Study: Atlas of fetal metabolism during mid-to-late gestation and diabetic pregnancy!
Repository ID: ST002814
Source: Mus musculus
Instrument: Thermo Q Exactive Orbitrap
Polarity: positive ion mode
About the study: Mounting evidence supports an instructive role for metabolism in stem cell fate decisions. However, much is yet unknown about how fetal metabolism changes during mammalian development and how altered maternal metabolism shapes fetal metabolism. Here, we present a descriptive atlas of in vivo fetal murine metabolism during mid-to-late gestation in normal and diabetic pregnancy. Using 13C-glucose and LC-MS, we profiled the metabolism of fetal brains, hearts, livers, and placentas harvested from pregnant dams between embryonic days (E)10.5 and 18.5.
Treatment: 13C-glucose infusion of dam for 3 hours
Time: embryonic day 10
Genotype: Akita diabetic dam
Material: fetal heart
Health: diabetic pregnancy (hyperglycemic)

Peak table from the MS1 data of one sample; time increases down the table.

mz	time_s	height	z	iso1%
422.0360	698	1.1e4	-	-
601.0778	698	1.0e4	-	-
212.1357	698	8.8e3	-	-
251.1599	698	8.3e3	-	-
255.0975	701	1.9e4	-	-
160.1081	701	5.4e3	-	-
227.2004	701	4.2e3	-	-
74.0972	705	1.1e5	-	-
212.1799	705	2.0e4	-	-
400.8874	705	1.6e4	-	-
212.1155	705	9.6e3	-	-
303.9574	705	9.4e3	-	-
341.9421	705	7.8e3	-	-
266.9147	705	7.4e3	-	-
130.1089	705	5.4e3	-	-
457.8783	705	3.6e3	-	-
304.8996	705	3.5e3	-	-
322.9100	709	1.8e4	-	-
212.0195	709	1.4e4	-	-
319.9353	709	6.3e3	-	-
262.9433	709	6.3e3	-	-
397.9148	709	5.3e3	-	-
251.9781	709	5.1e3	-	-
212.1217	709	4.5e3	-	-
321.9135	709	4.4e3	-	-
215.1026	709	3.9e3	-	-
179.1068	709	3.7e3	-	-
246.1812	712	1.0e5	1	12
212.1763	712	3.5e4	-	-
391.9605	712	2.0e4	1	21
363.9238	712	4.5e3	-	-
197.1536	712	3.6e3	-	-
325.1604	716	3.1e4	-	-
347.1422	716	5.9e3	-	-
500.8899	716	5.0e3	-	-
216.1234	716	4.9e3	-	-
147.1014	719	1.5e4	-	-
416.0279	719	7.0e3	-	-
82.0144	719	6.4e3	-	-
157.0861	719	6.2e3	-	-
